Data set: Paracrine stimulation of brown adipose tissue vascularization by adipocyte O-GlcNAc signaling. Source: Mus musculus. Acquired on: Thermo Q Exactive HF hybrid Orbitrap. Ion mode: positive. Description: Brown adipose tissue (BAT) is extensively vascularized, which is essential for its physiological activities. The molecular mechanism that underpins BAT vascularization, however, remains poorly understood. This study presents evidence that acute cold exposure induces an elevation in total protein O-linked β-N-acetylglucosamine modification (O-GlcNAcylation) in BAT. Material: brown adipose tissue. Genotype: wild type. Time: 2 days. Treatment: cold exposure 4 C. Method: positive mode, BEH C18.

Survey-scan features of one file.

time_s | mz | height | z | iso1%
572 | 165.1639 | 6.6e5 | - | -
572 | 278.9738 | 6.3e5 | - | -
572 | 297.2788 | 6.1e5 | - | -
572 | 302.9409 | 6.1e5 | - | -
572 | 81.0700 | 6.0e5 | - | -
572 | 119.0857 | 5.6e5 | - | -
572 | 350.3265 | 5.4e5 | - | -
572 | 163.1483 | 5.3e5 | - | -
572 | 297.2900 | 4.9e5 | - | -
572 | 149.1326 | 4.6e5 | - | -
572 | 336.1830 | 4.6e5 | - | -
572 | 75.8109 | 4.2e5 | - | -
572 | 147.1170 | 4.1e5 | - | -
572 | 151.1483 | 3.9e5 | - | -
572 | 133.1013 | 3.5e5 | - | -
572 | 509.2880 | 3.4e5 | - | -
572 | 614.4836 | 3.4e5 | - | -
572 | 369.3475 | 3.3e5 | - | -
573 | 364.2158 | 5.0e6 | 1 | 23
573 | 141.9588 | 4.5e6 | - | -
573 | 380.1881 | 4.3e6 | 1 | 23
573 | 581.5020 | 3.6e6 | 1 | 35
573 | 286.2712 | 3.3e6 | 1 | 23
573 | 348.2382 | 2.0e6 | - | -
573 | 290.2452 | 2.0e6 | - | -
573 | 156.1385 | 1.9e6 | 1 | 13
573 | 379.1912 | 1.5e6 | 1 | 18
573 | 159.6090 | 1.4e6 | - | -
573 | 303.2437 | 1.3e6 | - | -
573 | 91.0543 | 1.1e6 | - | -
573 | 547.5208 | 1.0e6 | - | -
573 | 438.8651 | 1.0e6 | 2 | 66
573 | 443.3345 | 7.8e5 | 1 | 27
573 | 197.6353 | 7.0e5 | - | -
573 | 526.4321 | 6.6e5 | - | -
573 | 135.1170 | 5.7e5 | - | -
573 | 384.1840 | 5.6e5 | - | -
573 | 123.1169 | 5.1e5 | - | -
573 | 570.4579 | 5.0e5 | - | -
573 | 99.9352 | 5.0e5 | - | -
573 | 279.9436 | 4.7e5 | - | -
573 | 370.2326 | 4.5e5 | - | -
573 | 565.5280 | 4.4e5 | - | -
573 | 93.0700 | 4.4e5 | - | -
573 | 179.1432 | 4.2e5 | - | -
573 | 193.1589 | 4.1e5 | - | -
573 | 139.1119 | 4.0e5 | - | -
573 | 378.1929 | 3.3e5 | - | -
573 | 311.3056 | 3.3e5 | - | -
573 | 181.1589 | 3.3e5 | - | -
573 | 401.2662 | 2.0e6 | - | -
573 | 399.3080 | 7.5e5 | - | -
573 | 121.1013 | 4.4e5 | - | -
573 | 487.3609 | 4.1e5 | - | -
573 | 165.1276 | 3.8e5 | - | -
573 | 377.3261 | 3.6e5 | - | -
573 | 102.0093 | 3.3e5 | - | -
574 | 288.1422 | 2.3e6 | - | -
574 | 104.1071 | 1.7e6 | - | -
574 | 379.2840 | 1.7e6 | - | -
574 | 396.3107 | 1.0e6 | - | -
574 | 438.3789 | 8.7e5 | 1 | 43
574 | 394.3526 | 8.4e5 | - | -
574 | 76.0758 | 7.1e5 | - | -
574 | 290.6387 | 6.7e5 | - | -
574 | 149.9721 | 4.6e5 | - | -
574 | 88.9685 | 3.9e5 | - | -
574 | 137.1326 | 3.6e5 | - | -
574 | 320.2583 | 4.3e6 | 1 | 21
574 | 541.3298 | 3.0e6 | 2 | 56
574 | 289.6408 | 1.5e6 | - | -
574 | 549.3160 | 1.5e6 | - | -
574 | 289.6598 | 1.5e6 | - | -
574 | 341.1786 | 1.2e6 | - | -
574 | 272.6660 | 1.1e6 | - | -
574 | 357.1511 | 9.9e5 | - | -
574 | 533.3410 | 9.7e5 | - | -
574 | 130.5871 | 9.6e5 | - | -
574 | 466.5349 | 7.8e5 | - | -
574 | 130.5887 | 6.7e5 | - | -
574 | 281.6710 | 6.4e5 | - | -
575 | 197.1196 | 3.3e6 | 2 | 25
575 | 299.2580 | 2.7e6 | 1 | 22
575 | 457.7935 | 1.9e6 | 2 | 56
575 | 465.7799 | 1.8e6 | 2 | 34
575 | 409.2036 | 1.5e6 | 1 | 28
575 | 439.2369 | 1.2e6 | - | -
575 | 520.3064 | 9.4e5 | - | -
575 | 285.2212 | 7.2e5 | - | -
575 | 316.2845 | 6.8e5 | - | -
575 | 528.2927 | 6.7e5 | - | -
575 | 466.7800 | 6.2e5 | - | -
575 | 239.2371 | 4.7e5 | - | -
575 | 241.2162 | 4.7e5 | - | -
575 | 560.3114 | 4.5e5 | - | -
575 | 359.1515 | 4.4e5 | - | -
575 | 259.6313 | 2.2e6 | 2 | 25
575 | 374.2578 | 1.9e6 | 2 | 44
575 | 267.6174 | 1.7e6 | - | -
575 | 436.7699 | 1.3e6 | 2 | 61
575 | 281.2475 | 9.7e5 | - | -
575 | 267.1191 | 8.7e5 | - | -
575 | 265.2526 | 6.5e5 | - | -
575 | 548.3720 | 5.7e5 | - | -
575 | 88.8196 | 5.7e5 | - | -
575 | 387.3104 | 5.5e5 | - | -
575 | 93.0763 | 4.8e5 | - | -
575 | 428.7814 | 4.3e5 | - | -
575 | 369.2997 | 4.3e5 | - | -
575 | 444.2578 | 4.1e5 | - | -
575 | 88.8205 | 3.8e5 | - | -
575 | 120.0769 | 3.7e5 | - | -
575 | 93.0772 | 3.4e5 | - | -
576 | 502.2910 | 4.8e6 | 1 | 26
576 | 393.2401 | 3.5e6 | 1 | 24
576 | 321.2411 | 2.9e6 | 1 | 16
576 | 336.2314 | 1.3e6 | - | -
576 | 94.3150 | 1.2e6 | - | -
576 | 400.3421 | 1.0e6 | - | -
576 | 94.3160 | 9.3e5 | - | -
576 | 361.2923 | 8.2e5 | - | -
576 | 444.7561 | 8.2e5 | - | -
576 | 572.3712 | 7.7e5 | - | -
576 | 419.7670 | 5.0e5 | - | -
576 | 120.0755 | 4.7e5 | - | -
576 | 499.2829 | 3.7e5 | - | -
576 | 339.2891 | 3.4e5 | - | -
576 | 398.7435 | 1.9e6 | 2 | 46
576 | 540.5359 | 1.3e6 | 1 | 35
576 | 140.0683 | 1.1e6 | - | -
576 | 375.2504 | 1.1e6 | 1 | 24
576 | 594.3536 | 4.9e5 | - | -
576 | 205.0862 | 3.7e5 | - | -
576 | 390.7545 | 3.5e5 | - | -
577 | 301.2013 | 3.3e6 | 1 | 12
577 | 332.1541 | 3.1e6 | 1 | 16
577 | 352.2457 | 2.9e6 | - | -
577 | 300.2896 | 2.5e6 | 1 | 15
577 | 106.0864 | 2.3e6 | - | -
577 | 322.2715 | 2.2e6 | - | -
577 | 337.1469 | 1.8e6 | 1 | 16
577 | 530.3248 | 1.6e6 | 1 | 28
577 | 271.2744 | 1.5e6 | 1 | 17
577 | 261.2212 | 1.2e6 | - | -
577 | 210.1103 | 1.0e6 | - | -
577 | 595.4040 | 1.0e6 | - | -
577 | 331.1557 | 6.9e5 | - | -
577 | 518.3224 | 6.9e5 | - | -
577 | 266.1726 | 6.7e5 | - | -
577 | 337.2347 | 5.0e5 | - | -
577 | 542.3226 | 3.5e5 | - | -
578 | 323.1956 | 5.2e6 | - | -
578 | 256.0404 | 7.8e5 | - | -
578 | 200.1648 | 6.8e5 | - | -
578 | 194.1154 | 6.5e5 | - | -
578 | 545.3888 | 6.4e5 | - | -
578 | 380.2764 | 6.1e5 | - | -
578 | 360.3236 | 5.8e5 | - | -
578 | 241.1775 | 4.8e5 | - | -
578 | 155.1067 | 4.4e5 | - | -
578 | 183.1358 | 3.4e5 | - | -
578 | 267.1631 | 2.3e6 | - | -
578 | 299.1893 | 1.9e6 | - | -
578 | 502.3274 | 1.7e6 | - | -
578 | 315.1616 | 1.5e6 | - | -
578 | 324.1619 | 1.3e6 | - | -
578 | 285.1735 | 1.3e6 | - | -
578 | 347.1253 | 1.3e6 | 1 | 28
578 | 427.2819 | 9.6e5 | - | -
578 | 315.2379 | 7.6e5 | - | -
578 | 283.1353 | 7.0e5 | - | -
578 | 313.1686 | 6.6e5 | - | -
578 | 169.1201 | 6.2e5 | - | -
578 | 314.1647 | 5.7e5 | - | -
578 | 347.1879 | 4.6e5 | - | -
578 | 282.1385 | 3.9e5 | - | -
579 | 480.3453 | 3.9e6 | 1 | 28
579 | 403.2819 | 9.8e5 | 1 | 32
579 | 365.2661 | 7.2e5 | - | -
579 | 267.1567 | 3.8e5 | - | -
579 | 340.2159 | 2.5e6 | - | -
579 | 349.2736 | 2.4e6 | 1 | 27
579 | 262.2716 | 1.7e6 | - | -
579 | 257.2606 | 1.5e6 | - | -
579 | 294.2193 | 1.5e6 | 1 | 24
579 | 356.1881 | 1.4e6 | - | -
579 | 74.0601 | 1.1e6 | - | -
579 | 535.5208 | 8.1e5 | 1 | 31
579 | 376.3186 | 5.7e5 | - | -
579 | 255.9844 | 5.5e5 | - | -
579 | 355.1912 | 5.3e5 | - | -
579 | 358.1885 | 5.1e5 | - | -
579 | 163.9878 | 4.8e5 | - | -
579 | 213.1675 | 3.8e5 | - | -
579 | 157.0837 | 3.5e5 | - | -
580 | 141.9588 | 5.1e6 | 1 | 4
580 | 132.9584 | 2.9e6 | - | -
580 | 238.6262 | 1.7e6 | 2 | 17
580 | 133.0347 | 1.7e6 | - | -
580 | 301.3213 | 1.4e6 | 1 | 15
580 | 173.9850 | 1.1e6 | - | -
580 | 134.9588 | 8.6e5 | - | -
580 | 164.9847 | 8.1e5 | - | -
580 | 166.9851 | 7.3e5 | - | -
580 | 150.9690 | 7.0e5 | - | -
580 | 176.9847 | 5.6e5 | - | -
580 | 325.2737 | 5.2e5 | - | -
580 | 354.3366 | 4.2e5 | - | -
580 | 177.0073 | 3.6e5 | - | -
580 | 460.2802 | 2.5e6 | 1 | 28
580 | 548.3723 | 2.1e6 | 1 | 35
581 | 172.0946 | 1.9e6 | - | -
581 | 427.3030 | 1.1e6 | - | -
581 | 185.1151 | 1.1e6 | - | -
581 | 347.2556 | 8.2e5 | - | -
581 | 239.2371 | 6.8e5 | - | -
581 | 570.3534 | 4.7e5 | - | -
581 | 415.2369 | 4.0e5 | - | -
581 | 155.1068 | 3.7e5 | - | -
581 | 207.1593 | 4.3e6 | - | -
581 | 510.3561 | 3.5e6 | 1 | 30
581 | 348.2872 | 3.1e6 | - | -
581 | 309.2272 | 2.3e6 | - | -
581 | 326.3053 | 2.3e6 | - | -
581 | 308.1542 | 2.1e6 | - | -
581 | 277.2137 | 2.1e6 | - | -
581 | 149.0235 | 2.0e6 | - | -
581 | 325.2049 | 1.7e6 | - | -
581 | 532.3383 | 1.2e6 | - | -
581 | 140.0684 | 1.2e6 | - | -
581 | 494.5666 | 1.1e6 | 1 | 34
581 | 339.1842 | 9.6e5 | - | -
581 | 296.2197 | 8.9e5 | - | -
581 | 240.1571 | 7.9e5 | - | -
581 | 559.5176 | 7.5e5 | - | -
581 | 506.3248 | 5.4e5 | - | -
581 | 141.0313 | 4.2e5 | - | -
581 | 253.1411 | 3.9e5 | - | -
581 | 540.4482 | 3.4e5 | - | -
581 | 163.0391 | 3.3e5 | - | -
582 | 255.2320 | 4.2e6 | 1 | 15
582 | 537.5365 | 3.4e6 | 1 | 33
582 | 352.1781 | 2.2e6 | - | -
582 | 341.1774 | 2.1e6 | - | -
582 | 311.1892 | 2.0e6 | - | -
582 | 350.1776 | 1.6e6 | - | -
582 | 574.4511 | 1.3e6 | - | -
582 | 327.1617 | 1.3e6 | - | -
582 | 237.2214 | 1.1e6 | - | -
582 | 468.3088 | 1.1e6 | - | -
582 | 506.3613 | 8.3e5 | - | -
582 | 369.2978 | 5.6e5 | - | -
582 | 408.3687 | 5.0e5 | - | -
582 | 327.2379 | 4.1e5 | - | -
582 | 244.1908 | 4.1e5 | - | -
582 | 496.4219 | 3.8e5 | - | -
582 | 364.3421 | 3.4e5 | - | -
582 | 482.3612 | 4.1e6 | 1 | 24
582 | 590.4239 | 1.0e6 | - | -
582 | 303.9001 | 5.2e5 | - | -
583 | 288.2871 | 4.9e6 | 1 | 22
583 | 76.0640 | 4.5e6 | - | -
583 | 247.2422 | 3.9e6 | 1 | 23
583 | 76.0647 | 3.1e6 | - | -
583 | 305.2592 | 2.6e6 | - | -
583 | 226.2169 | 1.4e6 | - | -
583 | 569.5598 | 1.2e6 | 1 | 56
583 | 582.5251 | 9.2e5 | 2 | 80
583 | 76.3148 | 8.4e5 | - | -
583 | 240.2324 | 7.6e5 | - | -
583 | 170.1542 | 6.8e5 | - | -
583 | 76.3155 | 5.8e5 | - | -
583 | 280.9795 | 5.3e5 | - | -
583 | 574.5364 | 5.2e5 | - | -
583 | 73.2390 | 5.1e5 | - | -
583 | 93.0700 | 5.1e5 | - | -
583 | 283.5871 | 4.7e5 | - | -
583 | 128.1072 | 4.4e5 | - | -
583 | 73.2396 | 4.0e5 | - | -
583 | 146.3818 | 3.8e5 | - | -
583 | 301.2530 | 2.9e6 | 2 | 24
583 | 140.8861 | 2.6e6 | - | -
583 | 70.8194 | 2.4e6 | - | -
583 | 382.2042 | 2.0e6 | - | -
583 | 140.8878 | 2.0e6 | - | -
583 | 70.8200 | 1.7e6 | - | -
583 | 723.1610 | 1.6e6 | 2 | 91
583 | 441.8889 | 1.2e6 | 2 | 47
583 | 302.9423 | 1.1e6 | - | -
583 | 141.1369 | 1.0e6 | - | -
583 | 91.0544 | 1.0e6 | - | -
583 | 590.5120 | 9.4e5 | 2 | 69
583 | 280.9751 | 8.6e5 | - | -
583 | 149.1328 | 8.3e5 | - | -
583 | 141.1387 | 8.3e5 | - | -
583 | 184.1699 | 8.0e5 | - | -
583 | 575.0376 | 7.4e5 | - | -
583 | 350.2548 | 7.4e5 | - | -
583 | 142.1229 | 6.5e5 | - | -
583 | 163.1484 | 6.3e5 | - | -
583 | 413.3239 | 5.1e5 | - | -
583 | 156.1386 | 4.8e5 | - | -
583 | 314.3056 | 4.7e5 | - | -
583 | 97.0650 | 3.9e5 | - | -
583 | 71.0703 | 3.8e5 | - | -
584 | 366.2318 | 2.5e6 | 1 | 20
584 | 381.2072 | 8.6e5 | - | -
584 | 664.4394 | 7.7e5 | - | -
584 | 568.5673 | 6.7e5 | - | -
584 | 384.2045 | 6.5e5 | - | -
584 | 391.3421 | 4.7e5 | - | -
584 | 349.1828 | 4.5e5 | - | -
584 | 373.2116 | 4.3e5 | - | -
584 | 114.0915 | 4.2e5 | - | -
584 | 107.0857 | 3.6e5 | - | -
584 | 282.6217 | 3.5e5 | - | -
585 | 281.9564 | 1.4e6 | - | -
585 | 311.2369 | 1.2e6 | - | -
585 | 367.1945 | 1.2e6 | - | -
585 | 383.1669 | 1.1e6 | - | -
585 | 198.1856 | 1.1e6 | - | -
585 | 283.5916 | 9.0e5 | - | -
585 | 212.2013 | 8.3e5 | - | -
585 | 283.5960 | 8.2e5 | - | -
585 | 607.0280 | 7.4e5 | 2 | 84
585 | 561.5357 | 7.0e5 | - | -
585 | 385.1673 | 4.8e5 | - | -
585 | 282.2908 | 3.8e6 | - | -
585 | 369.2402 | 3.0e6 | - | -
585 | 239.2372 | 2.3e6 | 1 | 23
585 | 325.7553 | 2.0e6 | 2 | 50
585 | 508.3771 | 1.6e6 | - | -
585 | 415.2368 | 1.5e6 | - | -
585 | 304.2693 | 1.3e6 | - | -
585 | 88.3152 | 1.1e6 | - | -
585 | 337.2923 | 9.7e5 | - | -
585 | 88.3160 | 7.8e5 | - | -
585 | 631.5295 | 7.6e5 | - | -
585 | 169.6223 | 6.0e5 | - | -
585 | 121.1014 | 5.9e5 | - | -
585 | 257.2475 | 5.0e5 | - | -
585 | 466.3916 | 4.8e5 | - | -
585 | 457.3506 | 4.6e5 | - | -
585 | 111.0806 | 4.0e5 | - | -
586 | 452.3951 | 3.7e5 | - | -
586 | 322.2740 | 3.6e6 | - | -
586 | 343.1944 | 3.2e6 | - | -
586 | 359.1667 | 3.1e6 | 1 | 17
586 | 287.2365 | 1.9e6 | - | -
586 | 327.2170 | 1.2e6 | - | -
586 | 221.1539 | 6.1e5 | - | -
586 | 422.3055 | 6.1e5 | - | -
586 | 141.0313 | 3.7e5 | - | -
586 | 337.2729 | 3.3e5 | - | -
587 | 207.1594 | 4.9e6 | - | -
587 | 313.2347 | 3.3e6 | - | -
587 | 235.1693 | 4.9e5 | - | -
587 | 302.2456 | 2.8e6 | 1 | 23
587 | 210.1103 | 1.3e6 | - | -
587 | 325.3211 | 9.3e5 | - | -
587 | 398.3630 | 8.0e5 | - | -
587 | 600.4669 | 7.7e5 | - | -
587 | 282.5999 | 7.5e5 | - | -
587 | 337.2348 | 7.1e5 | - | -
587 | 616.4375 | 7.0e5 | - | -
587 | 353.2495 | 6.9e5 | - | -
587 | 220.1545 | 6.3e5 | - | -
587 | 522.5980 | 6.3e5 | - | -
587 | 365.1998 | 5.5e5 | - | -
587 | 239.1490 | 4.6e5 | - | -
587 | 311.1853 | 4.2e5 | - | -
587 | 287.2859 | 3.8e5 | - | -
588 | 599.4354 | 4.0e6 | 1 | 39
588 | 334.1698 | 3.7e6 | 1 | 23
588 | 303.2168 | 2.4e6 | 1 | 16
588 | 325.2112 | 2.2e6 | - | -
588 | 615.4065 | 2.1e6 | 1 | 40
588 | 660.5544 | 8.9e5 | - | -
588 | 614.4102 | 8.8e5 | - | -
588 | 351.2194 | 7.2e5 | - | -
588 | 123.0554 | 6.8e5 | - | -
588 | 366.1850 | 5.9e5 | - | -
588 | 296.2585 | 5.1e5 | - | -
588 | 293.2471 | 4.7e5 | - | -
588 | 377.2663 | 4.7e5 | - | -
588 | 148.0970 | 4.6e5 | - | -
588 | 584.4603 | 3.7e5 | - | -
588 | 130.0865 | 3.7e5 | - | -
588 | 128.0707 | 3.4e5 | - | -
588 | 298.2740 | 4.8e6 | 1 | 16
588 | 247.2421 | 3.7e6 | - | -
588 | 94.8190 | 3.7e6 | - | -
588 | 172.1334 | 3.0e6 | 1 | 10
588 | 94.8199 | 2.5e6 | - | -
588 | 735.5751 | 2.0e6 | - | -
588 | 675.4869 | 1.6e6 | - | -
588 | 283.2633 | 1.6e6 | - | -
588 | 402.3579 | 1.4e6 | - | -
588 | 337.2049 | 1.4e6 | 1 | 17
588 | 691.4590 | 1.2e6 | - | -
